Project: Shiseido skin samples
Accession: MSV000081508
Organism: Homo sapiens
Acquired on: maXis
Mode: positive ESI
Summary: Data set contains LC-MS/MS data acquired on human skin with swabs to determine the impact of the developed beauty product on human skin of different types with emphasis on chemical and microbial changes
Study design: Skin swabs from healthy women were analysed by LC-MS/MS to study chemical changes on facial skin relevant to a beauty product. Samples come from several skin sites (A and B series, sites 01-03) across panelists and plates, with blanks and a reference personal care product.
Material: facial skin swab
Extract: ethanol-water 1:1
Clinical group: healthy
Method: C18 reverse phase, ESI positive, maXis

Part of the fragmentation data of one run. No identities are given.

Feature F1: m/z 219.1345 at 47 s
94.064 10
132.105 22
133.018 15
141.002 9
173.139 14
175.092 7
176.118 100
200.000 9
200.019 4
202.121 12
209.066 9
219.134 87

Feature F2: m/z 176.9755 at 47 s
116.978 41
141.957 17
158.967 71
159.965 100
176.978 36

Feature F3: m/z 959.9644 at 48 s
185.101 8
279.916 9
379.037 20
544.963 14
600.732 11
621.799 18
686.977 10
749.680 12
782.040 8
892.666 7
957.993 13
959.968 100

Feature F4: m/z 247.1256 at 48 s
87.099 41
103.073 33
121.100 43
132.107 57
133.110 21
163.998 23
186.027 17
189.093 32
201.123 100
211.103 34
212.095 82
219.052 23
220.112 12
229.136 46
229.916 37
230.122 20
233.877 11
238.126 30

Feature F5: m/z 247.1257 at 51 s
132.100 19
137.038 2
167.093 12
173.930 10
183.122 9
187.108 9
200.933 15
201.126 7
204.104 8
204.965 12
211.154 8
212.091 22
219.021 5
223.091 13
230.959 10
247.122 100

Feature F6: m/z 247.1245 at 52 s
104.055 24
115.048 19
132.103 36
201.122 53
210.895 12
212.088 44
228.994 20
229.123 19
230.009 12
230.930 14
245.142 3
247.125 100

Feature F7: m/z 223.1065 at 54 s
120.082 100
165.025 42
181.072 26
190.057 6
192.105 51
195.126 30
205.035 32
213.936 39

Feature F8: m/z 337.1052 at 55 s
144.063 9
149.054 13
155.076 8
225.172 3
228.948 10
267.157 9
284.989 14
309.068 17
318.948 7
318.982 11
320.159 7
337.105 100

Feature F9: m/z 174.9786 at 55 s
116.976 94
156.970 79
159.080 100

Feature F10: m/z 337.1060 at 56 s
157.084 13
189.042 19
211.065 20
228.975 13
288.895 11
294.908 9
308.910 10
335.177 27
335.228 8
337.102 100

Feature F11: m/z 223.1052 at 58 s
120.080 33
121.079 16
140.074 24
148.975 19
151.035 4
165.075 21
177.058 22
177.108 16
197.071 18
205.019 22
205.066 31
223.107 100

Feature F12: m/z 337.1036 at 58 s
154.933 40
188.918 57
207.055 27
219.053 68
231.924 89
235.961 59
240.971 57
249.063 63
261.137 95
297.034 69
301.899 51
303.871 80
308.906 97
318.247 80
319.289 100
321.120 49
335.189 56

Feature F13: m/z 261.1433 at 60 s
84.042 37
187.084 55
202.986 25
213.925 29
220.086 41
225.115 30
237.062 46
238.164 17
243.132 100
244.127 63

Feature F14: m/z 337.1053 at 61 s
273.054 4
273.144 12
290.895 10
294.110 12
296.860 15
319.033 15
321.157 12
332.898 10
337.102 100

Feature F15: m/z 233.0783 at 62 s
84.048 71
87.102 58
107.063 60
146.039 41
177.009 48
207.130 36
213.915 15
217.069 55
228.008 49
233.076 100

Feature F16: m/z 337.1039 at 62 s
116.068 11
125.131 16
169.105 13
181.074 12
191.055 11
205.098 27
221.059 5
237.296 6
275.090 9
277.152 8
300.949 13
307.145 12
311.040 9
321.906 7
337.107 100

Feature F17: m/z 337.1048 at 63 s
164.919 13
188.068 26
197.102 11
229.121 12
240.969 10
261.150 4
311.194 13
312.937 12
335.183 14
335.248 11
337.105 100

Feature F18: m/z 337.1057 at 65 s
181.069 8
182.944 16
224.903 18
242.900 9
252.083 10
259.038 3
270.147 15
274.905 12
279.092 14
289.121 10
313.161 8
317.092 9
318.901 6
321.037 10
335.183 19
335.230 10
337.106 100

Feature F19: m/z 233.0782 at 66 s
180.920 10
188.126 10
207.026 13
216.946 21
218.105 12
233.075 100

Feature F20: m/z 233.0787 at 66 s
86.099 12
160.940 20
194.922 4
210.008 14
215.105 10
215.989 18
217.027 14
223.048 9
231.173 15
233.078 100

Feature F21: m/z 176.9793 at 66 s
123.079 16
134.060 29
141.089 21
158.004 37
160.100 8
176.977 100

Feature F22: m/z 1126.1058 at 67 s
188.070 63
189.069 21
201.002 9
205.097 100
206.102 8
442.168 5
532.701 7
694.859 14
746.837 4
768.629 7
789.958 4
853.473 2
922.027 35
923.026 14
924.016 10
924.509 1
943.988 13
955.367 11
970.891 6

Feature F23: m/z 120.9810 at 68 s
84.962 100
102.971 79
120.981 34

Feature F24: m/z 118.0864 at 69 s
117.065 20
118.084 100
118.123 22
118.379 5

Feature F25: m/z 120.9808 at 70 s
84.958 100
102.971 59
103.057 22
120.981 52

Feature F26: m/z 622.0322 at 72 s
184.962 4
225.933 5
227.928 3
245.933 5
247.938 4
254.928 6
265.950 5
269.943 9
270.000 12
287.943 4
289.945 5
295.842 10
303.031 4
309.947 13
331.946 5
333.950 6
349.953 6
350.955 4
370.869 7
378.200 7
393.969 7
395.966 4
397.251 6
414.963 6
416.941 5
421.049 4
448.788 4
455.978 5
475.983 4
477.021 5
477.987 9
494.892 3
539.999 4
547.839 4
553.862 5
622.027 100

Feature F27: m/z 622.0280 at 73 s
229.922 5
230.930 11
250.934 6
259.904 6
271.934 5
274.930 5
291.941 6
329.960 6
331.947 6
332.866 5
332.945 7
348.155 4
370.820 6
393.966 7
395.973 6
413.980 10
415.971 11
427.862 7
447.345 7
452.793 4
474.003 5
475.998 5
477.989 4
484.379 8
540.001 23
540.064 4
551.098 8
558.020 5
565.479 8
577.014 6
585.777 4
588.899 4
600.212 9
618.053 5
619.476 12
622.030 100

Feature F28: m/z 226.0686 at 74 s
179.982 20
180.093 31
184.968 13
202.981 19
208.144 22
226.066 100

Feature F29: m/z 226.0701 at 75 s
120.103 12
170.955 10
174.991 11
184.970 30
189.047 19
204.024 13
209.951 6
211.097 24
226.066 100

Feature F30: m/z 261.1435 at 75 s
86.094 14
109.066 18
132.102 20
133.111 22
178.929 9
194.942 33
198.120 21
215.139 13
217.075 16
244.109 26
245.122 13
261.140 100

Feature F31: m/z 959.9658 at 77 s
312.935 5
393.288 10
512.841 7
540.820 8
565.958 5
647.732 5
650.258 12
650.707 5
660.340 13
725.801 7
755.107 8
759.788 9
809.591 5
857.452 2
887.972 7
900.195 9
906.911 5
958.008 26
959.963 100

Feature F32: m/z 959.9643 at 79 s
136.090 7
183.093 12
330.964 7
433.476 10
526.073 6
566.946 4
657.976 7
660.704 8
677.973 7
693.975 7
706.816 8
754.974 10
786.899 5
795.199 11
826.966 12
849.954 9
908.863 6
957.983 7
959.972 100

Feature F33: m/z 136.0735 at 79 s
115.968 15
136.072 100

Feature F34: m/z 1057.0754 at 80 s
136.072 9
310.076 8
446.759 4
456.075 12
573.585 9
677.920 5
702.906 10
734.783 4
736.843 4
779.731 3
809.116 6
890.089 2
908.345 10
922.005 4
922.039 6
943.109 2
943.997 100
944.804 5
944.983 9
946.004 4
946.995 13
962.264 9
963.711 6

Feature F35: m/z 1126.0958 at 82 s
188.071 45
188.773 1
189.073 3
205.097 100
206.098 10
344.986 4
466.245 1
566.935 4
677.974 4
678.115 4
789.989 4
812.420 3
922.021 29
923.006 7
923.080 4
943.900 2
943.974 2
944.020 4
944.942 4
1119.468 7

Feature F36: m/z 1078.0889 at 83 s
157.060 8
157.084 100
157.114 9
656.420 4
785.764 13
866.016 8
889.590 10
904.017 5
944.774 10
999.304 9
1042.643 3

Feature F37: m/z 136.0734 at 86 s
95.005 7
114.946 9
121.502 11
136.074 100

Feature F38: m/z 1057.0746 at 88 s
540.254 4
592.825 8
669.781 14
775.161 11
789.988 5
881.114 1
931.592 2
942.628 7
943.994 100
944.993 27
945.062 8
946.002 3
947.530 3
956.935 2
969.531 5
977.931 4
1005.982 5
1006.282 4
1022.617 9

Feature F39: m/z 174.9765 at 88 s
107.954 94
125.004 72
130.035 53
145.068 100
156.973 93

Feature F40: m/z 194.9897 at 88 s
175.971 18
176.983 100
179.162 25
185.044 19
193.038 17
193.075 30
194.987 55
